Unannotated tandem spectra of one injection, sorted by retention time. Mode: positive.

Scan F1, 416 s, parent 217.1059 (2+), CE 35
    [370.1318,5%]
    [305.2011,5%]
    [304.1769,46%]
    [286.2089,5%]
    [268.2406,1%]
    [208.6688,100%]
    [185.7038,37%]
    [175.1520,9%]
    [152.6897,27%]
    [144.2302,3%]
    [131.1232,2%]
    [130.0442,44%]
    [84.1192,3%]

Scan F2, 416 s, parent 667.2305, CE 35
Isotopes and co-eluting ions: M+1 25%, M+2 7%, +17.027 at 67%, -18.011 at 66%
    [649.1139,12%]
    [648.3945,100%]
    [647.5019,15%]
    [630.6636,2%]
    [622.1841,5%]
    [612.6943,6%]
    [601.8401,7%]
    [577.1298,2%]
    [574.7240,4%]
    [544.4800,7%]
    [531.1901,5%]
    [530.1035,3%]
    [504.8922,6%]
    [504.1009,10%]
    [487.2632,30%]
    [486.4707,94%]
    [433.1968,3%]
    [429.4723,3%]
    [411.1405,3%]
    [396.8885,2%]
    [369.8762,2%]
    [324.8729,77%]
    [262.0280,2%]

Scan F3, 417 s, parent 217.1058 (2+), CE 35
    [370.1771,5%]
    [305.2090,6%]
    [304.1626,44%]
    [287.2255,1%]
    [286.1241,4%]
    [268.1198,1%]
    [241.1132,1%]
    [209.6639,2%]
    [208.7381,100%]
    [200.1253,1%]
    [199.1996,2%]
    [185.7109,37%]
    [176.2253,1%]
    [175.1560,10%]
    [152.6830,24%]
    [144.2213,3%]
    [130.9999,2%]
    [130.0135,44%]
    [84.0801,4%]

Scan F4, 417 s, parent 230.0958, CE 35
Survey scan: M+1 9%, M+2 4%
    [186.1361,100%]
    [127.0543,5%]

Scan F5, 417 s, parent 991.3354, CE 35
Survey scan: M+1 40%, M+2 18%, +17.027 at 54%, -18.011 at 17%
    [973.0367,55%]
    [561.3746,100%]

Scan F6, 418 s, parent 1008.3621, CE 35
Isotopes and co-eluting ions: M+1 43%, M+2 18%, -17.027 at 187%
    [875.2990,54%]
    [758.4593,100%]
    [756.1730,37%]
    [324.4120,42%]

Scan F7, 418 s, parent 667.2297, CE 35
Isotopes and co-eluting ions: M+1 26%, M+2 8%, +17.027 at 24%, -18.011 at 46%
    [649.1048,12%]
    [648.3618,79%]
    [646.6026,4%]
    [608.2728,5%]
    [602.3094,5%]
    [598.0827,4%]
    [586.1983,5%]
    [569.6285,8%]
    [545.0356,51%]
    [543.8766,100%]
    [542.9844,27%]
    [541.7275,6%]
    [534.4301,5%]
    [533.2878,4%]
    [526.9979,14%]
    [526.0419,72%]
    [525.0709,19%]
    [524.0345,19%]
    [505.2030,11%]
    [503.8195,4%]
    [486.6716,33%]
    [464.0878,4%]
    [463.0667,23%]
    [446.7168,3%]
    [432.9709,4%]
    [430.0467,5%]
    [325.1821,9%]
    [288.7750,5%]

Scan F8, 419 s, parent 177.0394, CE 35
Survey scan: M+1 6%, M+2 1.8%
    [158.8481,4%]
    [141.0301,100%]
    [129.0435,8%]
    [95.0874,7%]

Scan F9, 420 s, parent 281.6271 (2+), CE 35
    [433.3157,2%]
    [370.1422,2%]
    [304.1834,7%]
    [273.0739,15%]
    [250.1341,6%]
    [217.7405,2%]
    [217.1189,100%]
    [208.5941,8%]
    [185.6580,5%]
    [175.2374,1%]
    [152.6445,2%]
    [130.0370,6%]

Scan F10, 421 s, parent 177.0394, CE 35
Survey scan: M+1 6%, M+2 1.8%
    [158.9699,3%]
    [141.0449,100%]
    [129.0562,6%]
    [95.1195,6%]

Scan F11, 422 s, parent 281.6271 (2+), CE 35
    [433.3139,2%]
    [370.1512,1%]
    [304.2015,7%]
    [273.1256,18%]
    [250.1744,5%]
    [217.7580,2%]
    [217.1224,100%]
    [208.6152,8%]
    [185.6464,4%]
    [175.1583,1%]
    [152.6397,2%]
    [130.0129,6%]

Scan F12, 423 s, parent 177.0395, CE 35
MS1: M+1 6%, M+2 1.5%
    [158.9646,4%]
    [140.9822,100%]
    [129.0961,6%]
    [95.0730,6%]

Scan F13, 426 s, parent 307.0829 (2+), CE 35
    [538.1644,17%]
    [485.1201,2%]
    [484.0451,60%]
    [466.1631,3%]
    [409.1555,14%]
    [380.9977,5%]
    [356.1817,2%]
    [355.0993,100%]
    [299.2587,2%]
    [298.5614,77%]
    [290.0349,1%]
    [289.0358,13%]
    [288.3718,2%]
    [276.2715,1%]
    [275.5450,38%]
    [272.1129,2%]
    [270.8707,1%]
    [269.5848,28%]
    [260.5608,2%]
    [246.5794,1%]
    [244.9039,2%]
    [242.7000,29%]
    [231.0656,3%]
    [179.1045,2%]
    [178.3458,1%]
    [177.1558,3%]
    [162.1623,1%]
    [130.0907,79%]

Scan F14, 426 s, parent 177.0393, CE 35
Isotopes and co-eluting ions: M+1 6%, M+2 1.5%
    [158.9395,8%]
    [149.1205,2%]
    [147.1380,1%]
    [141.0501,100%]
    [134.0755,3%]
    [133.0502,1%]
    [129.1078,7%]
    [95.1067,7%]

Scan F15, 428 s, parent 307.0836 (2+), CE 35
    [538.1581,16%]
    [484.0293,64%]
    [466.1105,4%]
    [409.2003,13%]
    [381.0399,6%]
    [355.1269,100%]
    [298.5967,83%]
    [289.9992,3%]
    [288.9250,27%]
    [275.6458,45%]
    [272.1624,3%]
    [271.0745,2%]
    [269.6797,31%]
    [260.7067,4%]
    [257.2823,1%]
    [245.0694,2%]
    [242.7001,27%]
    [238.2738,1%]
    [233.1773,1%]
    [231.1400,3%]
    [179.1875,2%]
    [177.0241,2%]
    [162.0108,2%]
    [130.0702,79%]

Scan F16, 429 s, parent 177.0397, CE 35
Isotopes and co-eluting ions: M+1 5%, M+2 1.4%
    [159.1494,10%]
    [148.9751,4%]
    [147.0488,3%]
    [141.0195,100%]
    [134.1569,6%]
    [133.1261,4%]
    [131.0217,1%]
    [129.0483,8%]

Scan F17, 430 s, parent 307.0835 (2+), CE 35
    [538.1762,16%]
    [485.1006,5%]
    [484.0547,59%]
    [466.1756,2%]
    [409.0715,13%]
    [381.0044,6%]
    [356.1398,3%]
    [355.0998,100%]
    [299.2161,3%]
    [298.5630,81%]
    [290.0650,2%]
    [288.9636,37%]
    [278.7960,2%]
    [275.5707,40%]
    [272.1788,3%]
    [270.9978,3%]
    [269.6230,35%]
    [263.1450,1%]
    [261.1551,1%]
    [260.5002,1%]
    [246.5666,2%]
    [245.0207,3%]
    [242.7020,26%]
    [235.0763,1%]
    [231.0059,4%]
    [179.0979,2%]
    [177.1510,2%]
    [130.0764,77%]

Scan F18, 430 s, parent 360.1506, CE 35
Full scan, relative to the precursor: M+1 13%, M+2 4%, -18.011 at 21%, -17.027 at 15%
    [351.8151,4%]
    [350.8145,13%]
    [342.7517,83%]
    [341.8860,16%]
    [340.9292,2%]
    [324.7749,100%]
    [324.0860,23%]
    [322.9830,3%]
    [315.9718,4%]
    [307.0229,12%]
    [306.2224,5%]
    [301.1732,4%]
    [300.0626,18%]
    [288.8138,15%]
    [276.7035,6%]
    [272.1540,5%]
    [271.3345,3%]
    [270.0835,4%]
    [258.8460,3%]
    [244.1037,17%]
    [237.2515,2%]
    [236.1382,6%]
    [231.1049,3%]
    [198.0949,6%]
    [180.0282,6%]
    [162.9682,4%]
    [145.0113,3%]
    [127.1149,4%]

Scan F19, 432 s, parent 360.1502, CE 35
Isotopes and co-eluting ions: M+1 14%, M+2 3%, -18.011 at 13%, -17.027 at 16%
    [351.6886,3%]
    [350.7194,9%]
    [342.7313,90%]
    [342.0968,11%]
    [340.1963,1%]
    [324.7175,100%]
    [323.9304,13%]
    [315.9020,4%]
    [307.0104,8%]
    [306.2296,6%]
    [301.1702,3%]
    [300.2472,12%]
    [288.9592,11%]
    [287.2672,2%]
    [277.0867,2%]
    [272.2501,3%]
    [270.1137,2%]
    [258.8832,3%]
    [245.1271,1%]
    [244.1102,7%]
    [237.2706,2%]
    [236.1148,2%]
    [231.1789,4%]
    [198.0958,8%]
    [180.0965,5%]
    [162.9740,4%]
    [144.9926,4%]
    [127.0856,4%]

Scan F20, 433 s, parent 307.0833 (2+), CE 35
    [538.2322,19%]
    [485.1538,3%]
    [484.0935,67%]
    [466.1423,2%]
    [409.1130,15%]
    [381.0685,9%]
    [356.1638,2%]
    [355.1452,100%]
    [299.1862,4%]
    [298.5503,90%]
    [288.9671,78%]
    [275.5608,42%]
    [272.1877,4%]
    [270.8975,4%]
    [269.6235,31%]
    [262.9156,2%]
    [260.8662,5%]
    [246.8236,2%]
    [244.9603,6%]
    [242.7358,28%]
    [239.9714,1%]
    [235.0962,3%]
    [233.3245,1%]
    [231.1673,5%]
    [179.1658,2%]
    [177.0449,4%]
    [149.1120,1%]
    [130.0797,82%]

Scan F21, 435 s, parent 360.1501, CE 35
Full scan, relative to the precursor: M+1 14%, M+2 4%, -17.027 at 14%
    [351.8240,2%]
    [350.8325,10%]
    [342.8629,78%]
    [342.0670,22%]
    [340.7878,2%]
    [338.9077,1%]
    [324.8645,100%]
    [324.0244,23%]
    [322.1028,2%]
    [315.7038,4%]
    [314.0903,1%]
    [306.7172,10%]
    [300.1082,3%]
    [298.0154,1%]
    [289.0510,11%]
    [287.7731,2%]
    [276.9454,5%]
    [276.1998,2%]
    [258.8041,1%]
    [257.9012,1%]
    [244.1101,3%]
    [230.8609,4%]
    [198.1180,7%]
    [180.0994,7%]
    [163.0316,4%]
    [145.0642,3%]
    [130.1493,1%]
    [127.1543,4%]

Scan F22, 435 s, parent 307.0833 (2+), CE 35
    [538.2370,20%]
    [485.0252,5%]
    [484.0551,61%]
    [466.1474,3%]
    [409.2266,12%]
    [380.9528,4%]
    [356.1996,6%]
    [355.0905,88%]
    [299.2326,4%]
    [298.5484,77%]
    [289.9191,2%]
    [288.9485,100%]
    [275.5902,51%]
    [272.0553,3%]
    [270.8825,9%]
    [269.6356,23%]
    [265.9127,3%]
    [262.8621,3%]
    [261.0193,7%]
    [245.1400,5%]
    [244.4942,4%]
    [242.7623,21%]
    [233.2733,3%]
    [231.0800,2%]
    [179.0719,2%]
    [177.0273,3%]
    [162.0385,2%]
    [130.0812,66%]

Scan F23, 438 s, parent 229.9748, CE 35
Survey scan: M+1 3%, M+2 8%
    [211.9329,13%]
    [206.8761,1%]
    [201.9487,3%]
    [189.0670,3%]
    [186.0388,34%]
    [183.9150,100%]
    [168.0189,44%]
    [158.0142,18%]
    [142.1192,7%]
    [140.0059,6%]
    [127.1482,2%]
    [114.0157,19%]

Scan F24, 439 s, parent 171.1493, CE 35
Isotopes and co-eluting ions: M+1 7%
    [154.0475,5%]
    [153.0885,8%]
    [143.1712,2%]
    [141.0332,2%]
    [139.0217,1%]
    [126.8810,1%]
    [125.0298,3%]
    [101.0218,1%]
    [89.1238,100%]

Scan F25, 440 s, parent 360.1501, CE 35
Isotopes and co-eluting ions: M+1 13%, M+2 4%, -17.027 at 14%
    [342.7582,88%]
    [341.9180,19%]
    [340.7306,3%]
    [324.7434,100%]
    [324.0367,10%]
    [323.3325,5%]
    [315.9419,1%]
    [314.8967,1%]
    [306.8947,11%]
    [305.8920,2%]
    [288.9491,12%]
    [288.1070,1%]
    [271.0673,1%]
    [258.9318,2%]
    [244.1501,1%]
    [198.0616,8%]
    [180.1954,4%]
    [162.9198,4%]
    [144.9853,2%]
    [127.1419,3%]

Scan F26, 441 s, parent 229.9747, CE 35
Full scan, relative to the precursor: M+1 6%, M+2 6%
    [213.1608,1%]
    [212.0298,14%]
    [206.9474,2%]
    [188.9547,4%]
    [186.2200,23%]
    [183.9625,100%]
    [167.9853,46%]
    [157.9092,20%]
    [142.0387,8%]
    [140.0932,5%]
    [114.0060,17%]

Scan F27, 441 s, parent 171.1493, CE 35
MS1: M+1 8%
    [160.8721,1%]
    [155.9277,4%]
    [154.1031,17%]
    [153.1245,100%]
    [150.9770,1%]
    [149.1620,1%]
    [147.9802,3%]
    [145.0257,1%]
    [143.1514,29%]
    [141.0078,33%]
    [140.1049,2%]
    [139.0459,26%]
    [130.1009,11%]
    [128.0304,2%]
    [127.1146,5%]
    [126.0870,6%]
    [124.9660,41%]
    [123.0527,1%]
    [113.1299,6%]
    [101.0221,12%]
    [83.8896,2%]

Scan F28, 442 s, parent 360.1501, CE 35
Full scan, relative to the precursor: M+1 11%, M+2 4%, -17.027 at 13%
    [342.7549,78%]
    [342.0587,14%]
    [341.1943,6%]
    [324.7215,100%]
    [323.7641,10%]
    [314.0623,1%]
    [306.8425,9%]
    [305.9112,3%]
    [288.8215,15%]
    [276.8384,4%]
    [258.8532,1%]
    [198.1128,7%]
    [180.1013,5%]
    [162.8860,3%]
    [144.9977,3%]

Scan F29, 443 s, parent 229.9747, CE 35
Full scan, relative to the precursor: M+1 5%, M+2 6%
    [211.9458,15%]
    [206.9668,1%]
    [201.7766,4%]
    [189.0812,4%]
    [186.2123,24%]
    [183.9513,100%]
    [168.0064,47%]
    [157.8074,19%]
    [143.1836,1%]
    [142.1651,10%]
    [140.0916,5%]
    [127.1278,1%]
    [114.0408,21%]

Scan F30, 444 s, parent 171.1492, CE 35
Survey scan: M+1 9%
    [153.1040,7%]
    [142.9978,2%]
    [141.0120,4%]
    [139.1082,3%]
    [130.0211,1%]
    [129.1051,1%]
    [127.0196,2%]
    [125.0987,5%]
    [101.0729,2%]
    [89.1109,100%]

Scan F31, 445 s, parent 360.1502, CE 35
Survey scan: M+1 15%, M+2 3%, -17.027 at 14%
    [342.6770,80%]
    [341.8719,11%]
    [340.8357,3%]
    [324.7767,100%]
    [323.6602,9%]
    [316.0873,1%]
    [306.8609,9%]
    [305.9038,3%]
    [288.9406,11%]
    [287.9875,1%]
    [276.8337,4%]
    [276.1665,1%]
    [270.7142,1%]
    [259.0047,2%]
    [198.1350,7%]
    [180.0612,4%]
    [163.0831,2%]
    [145.0335,2%]
    [127.1322,2%]

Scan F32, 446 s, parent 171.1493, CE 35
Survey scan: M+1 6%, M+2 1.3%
    [158.9615,2%]
    [154.0862,10%]
    [153.1169,50%]
    [150.0651,8%]
    [141.0012,17%]
    [139.0580,10%]
    [135.1694,9%]
    [130.0973,10%]
    [129.1487,6%]
    [127.1115,4%]
    [124.9507,27%]
    [123.1672,2%]
    [117.9183,3%]
    [115.1189,3%]
    [113.0922,3%]
    [111.0752,7%]
    [101.1154,9%]
    [98.9889,2%]
    [97.0217,2%]
    [89.9760,2%]
    [80.8837,2%]
    [72.1004,100%]

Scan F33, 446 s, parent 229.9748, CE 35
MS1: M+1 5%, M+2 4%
    [213.0859,1%]
    [212.0023,14%]
    [206.9782,2%]
    [201.8679,4%]
    [188.9742,4%]
    [186.2222,20%]
    [183.9197,100%]
    [169.9532,1%]
    [168.0441,48%]
    [158.0566,16%]
    [142.0929,10%]
    [140.0485,6%]
    [126.9942,2%]
    [113.9928,20%]

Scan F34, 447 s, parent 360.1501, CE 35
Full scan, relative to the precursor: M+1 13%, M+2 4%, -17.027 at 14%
    [342.8137,83%]
    [342.1225,29%]
    [341.0257,4%]
    [324.8112,100%]
    [324.0571,22%]
    [322.7781,1%]
    [321.7037,1%]
    [313.0060,1%]
    [306.8836,12%]
    [306.2775,3%]
    [288.8441,13%]
    [288.1769,2%]
    [276.7800,4%]
    [271.0121,1%]
    [258.8664,2%]
    [258.1780,1%]
    [198.0942,6%]
    [180.0438,5%]
    [162.9603,3%]
    [144.9917,2%]
    [127.1194,2%]

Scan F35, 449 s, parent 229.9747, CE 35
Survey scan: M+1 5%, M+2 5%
    [212.0244,12%]
    [211.2613,3%]
    [202.1261,3%]
    [188.9985,4%]
    [186.0106,23%]
    [183.9770,100%]
    [168.0019,50%]
    [157.9622,18%]
    [142.1496,7%]
    [140.0008,5%]
    [127.1195,1%]
    [114.0042,18%]

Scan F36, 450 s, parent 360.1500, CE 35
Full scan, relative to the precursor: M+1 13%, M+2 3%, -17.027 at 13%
    [342.6725,87%]
    [341.8617,7%]
    [341.2257,5%]
    [339.9443,1%]
    [324.8750,100%]
    [324.0824,15%]
    [323.3451,6%]
    [321.9391,2%]
    [318.1096,1%]
    [314.1176,1%]
    [313.0162,1%]
    [306.9797,6%]
    [306.2651,6%]
    [289.1068,7%]
    [258.8304,2%]
    [198.1849,5%]
    [180.0417,5%]
    [163.0153,3%]
    [145.1349,2%]
    [127.0665,2%]

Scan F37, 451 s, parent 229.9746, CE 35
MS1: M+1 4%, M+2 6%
    [211.8376,18%]
    [207.0259,2%]
    [202.1335,2%]
    [189.0054,4%]
    [186.0090,25%]
    [183.9993,100%]
    [170.1157,1%]
    [167.9814,46%]
    [157.8507,23%]
    [140.0948,6%]
    [114.0906,16%]

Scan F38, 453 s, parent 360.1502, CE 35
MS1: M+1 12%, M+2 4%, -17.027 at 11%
    [342.7835,77%]
    [342.0824,26%]
    [341.3544,7%]
    [324.7627,100%]
    [324.0121,30%]
    [315.8615,4%]
    [307.0346,10%]
    [306.2178,5%]
    [297.7930,1%]
    [288.9758,12%]
    [288.2780,2%]
    [277.0895,2%]
    [212.9916,3%]
    [198.0419,6%]
    [180.1567,6%]
    [163.0350,4%]
    [144.8974,3%]
    [127.0978,2%]

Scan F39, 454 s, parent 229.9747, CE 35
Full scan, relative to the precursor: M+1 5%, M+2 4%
    [213.1935,1%]
    [212.0129,14%]
    [206.8971,2%]
    [201.9250,3%]
    [188.9428,4%]
    [188.0719,1%]
    [186.1347,17%]
    [183.9947,100%]
    [168.0113,47%]
    [157.8999,20%]
    [142.0981,4%]
    [140.0846,5%]
    [127.1184,1%]
    [114.0802,18%]

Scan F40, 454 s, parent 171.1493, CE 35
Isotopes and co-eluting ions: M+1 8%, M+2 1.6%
    [157.1026,3%]
    [154.1666,1%]
    [153.1822,100%]
    [150.0296,6%]
    [148.1737,3%]
    [144.8788,1%]
    [143.0822,16%]
    [141.0815,37%]
    [139.1277,9%]
    [135.1796,13%]
    [129.9868,18%]
    [128.9533,9%]
    [127.0302,19%]
    [125.0471,52%]
    [115.0661,4%]
    [113.0573,2%]
    [101.0468,14%]
    [96.9269,5%]
    [93.1099,5%]

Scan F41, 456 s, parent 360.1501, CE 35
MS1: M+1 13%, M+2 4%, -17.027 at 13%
    [342.9082,75%]
    [342.2350,36%]
    [341.3120,6%]
    [336.3766,1%]
    [324.6812,100%]
    [323.7958,11%]
    [316.0464,4%]
    [314.2079,1%]
    [306.9449,6%]
    [306.2015,3%]
    [300.1895,2%]
    [297.8306,2%]
    [289.3230,2%]
    [283.0220,1%]
    [258.7783,3%]
    [245.1881,1%]
    [212.9989,2%]
    [198.1623,3%]
    [185.1871,2%]
    [180.1631,7%]
    [162.9621,6%]
    [145.0443,2%]
    [127.0734,5%]

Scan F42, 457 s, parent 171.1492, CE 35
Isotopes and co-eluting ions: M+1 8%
    [153.1592,13%]
    [141.0828,3%]
    [139.0847,2%]
    [130.0666,2%]
    [128.9968,1%]
    [127.0556,1%]
    [125.0898,5%]
    [111.0730,1%]
    [97.1035,1%]
    [89.1252,100%]
    [72.0952,17%]

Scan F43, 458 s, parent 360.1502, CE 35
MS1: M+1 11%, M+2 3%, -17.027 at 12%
    [344.9977,2%]
    [342.8940,82%]
    [342.0282,32%]
    [340.8277,2%]
    [324.9254,100%]
    [324.2342,22%]
    [323.2713,5%]
    [316.0031,3%]
    [314.0875,1%]
    [306.8589,10%]
    [305.7690,3%]
    [298.8907,1%]
    [295.8448,1%]
    [288.8017,11%]
    [258.8578,3%]
    [246.8691,1%]
    [213.2046,3%]
    [197.9205,5%]
    [180.8991,1%]
    [179.9746,6%]
    [163.0691,4%]
    [148.1315,1%]
    [145.0844,2%]
    [127.0773,3%]

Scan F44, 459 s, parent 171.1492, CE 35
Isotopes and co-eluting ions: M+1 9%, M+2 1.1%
    [153.0897,16%]
    [143.1234,1%]
    [141.0271,3%]
    [139.1086,1%]
    [130.0650,1%]
    [125.0864,5%]
    [111.0866,1%]
    [89.1271,100%]
    [72.0997,13%]

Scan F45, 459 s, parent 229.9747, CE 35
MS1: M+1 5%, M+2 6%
    [211.9742,17%]
    [211.1746,2%]
    [207.0569,1%]
    [201.9545,3%]
    [188.9500,3%]
    [185.9568,20%]
    [183.9969,100%]
    [167.9704,49%]
    [157.9638,19%]
    [157.0947,1%]
    [142.0941,2%]
    [140.1136,6%]
    [113.9841,20%]

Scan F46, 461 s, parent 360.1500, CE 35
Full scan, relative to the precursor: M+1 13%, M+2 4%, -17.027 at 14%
    [342.8867,100%]
    [342.0165,21%]
    [341.0745,4%]
    [339.2238,1%]
    [328.2981,2%]
    [327.6911,1%]
    [324.9730,95%]
    [324.2946,48%]
    [322.9639,2%]
    [315.7864,3%]
    [306.8653,10%]
    [306.0165,5%]
    [288.9547,11%]
    [287.9422,2%]
    [276.7867,9%]
    [270.7951,3%]
    [258.2828,4%]
    [213.1646,3%]
    [198.1584,5%]
    [185.1914,2%]
    [162.9995,4%]
    [127.1154,4%]

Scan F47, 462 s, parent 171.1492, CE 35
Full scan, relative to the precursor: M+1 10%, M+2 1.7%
    [159.1462,4%]
    [156.0833,5%]
    [148.1530,2%]
    [142.9817,17%]
    [140.9992,92%]
    [139.1275,7%]
    [135.1601,18%]
    [130.1397,18%]
    [127.1310,34%]
    [125.0228,100%]
    [111.9194,2%]
    [111.1287,10%]
    [100.9969,16%]
    [95.0216,4%]
    [92.8909,3%]
    [84.0537,4%]

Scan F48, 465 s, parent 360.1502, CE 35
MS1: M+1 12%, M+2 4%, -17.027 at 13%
    [351.3640,1%]
    [343.0094,68%]
    [342.1821,39%]
    [339.8201,2%]
    [324.8004,100%]
    [323.9664,7%]
    [323.3622,4%]
    [319.0209,2%]
    [316.0446,7%]
    [314.2123,1%]
    [306.7254,13%]
    [295.8358,1%]
    [288.8359,16%]
    [269.9731,1%]
    [258.8585,1%]
    [245.2812,2%]
    [213.2213,3%]
    [198.1174,1%]
    [180.1590,6%]
    [163.0357,6%]
    [145.1511,3%]
    [127.0195,3%]

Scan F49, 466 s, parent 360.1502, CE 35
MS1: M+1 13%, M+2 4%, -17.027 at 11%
    [350.8694,3%]
    [342.9584,51%]
    [342.2386,53%]
    [340.7561,2%]
    [324.8512,100%]
    [323.8818,25%]
    [319.3972,2%]
    [315.7967,4%]
    [314.9440,2%]
    [306.7147,13%]
    [298.0038,1%]
    [288.8383,11%]
    [288.1583,1%]
    [276.8907,1%]
    [276.2658,6%]
    [244.1535,1%]
    [213.1799,6%]
    [198.0899,5%]
    [185.1234,2%]
    [180.1299,4%]
    [163.0314,4%]
    [145.1433,3%]
    [127.0342,1%]

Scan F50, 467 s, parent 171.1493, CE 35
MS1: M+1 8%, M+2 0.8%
    [153.1102,100%]
    [150.1279,5%]
    [143.0362,4%]
    [141.0345,11%]
    [139.0667,3%]
    [135.1240,7%]
    [130.0562,5%]
    [129.0064,5%]
    [127.0256,4%]
    [125.1092,8%]
    [123.0399,2%]
    [96.8966,3%]
    [95.0842,1%]
    [89.8640,3%]
    [72.1026,53%]

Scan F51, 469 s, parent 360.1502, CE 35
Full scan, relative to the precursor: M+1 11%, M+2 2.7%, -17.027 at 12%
    [355.1922,2%]
    [344.1990,1%]
    [342.7896,75%]
    [342.0801,30%]
    [332.0332,2%]
    [324.9389,100%]
    [324.1635,41%]
    [321.8606,2%]
    [318.9531,3%]
    [316.3521,2%]
    [315.7015,4%]
    [314.0318,1%]
    [308.0760,1%]
    [306.6752,16%]
    [300.3292,3%]
    [288.9482,15%]
    [279.9579,2%]
    [276.7535,10%]
    [272.2732,1%]
    [258.9548,4%]
    [245.2341,2%]
    [239.1938,1%]
    [213.1129,3%]
    [198.2551,5%]
    [179.9015,5%]
    [162.9464,3%]
    [145.0442,2%]
    [127.0271,3%]

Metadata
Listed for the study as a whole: Physcomitrium patens, blank sample
Mass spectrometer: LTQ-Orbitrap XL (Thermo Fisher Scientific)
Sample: organism: Physcomitrium patens; strain: Gransden; tissue: gametophore; treatment: 18O treatment
Data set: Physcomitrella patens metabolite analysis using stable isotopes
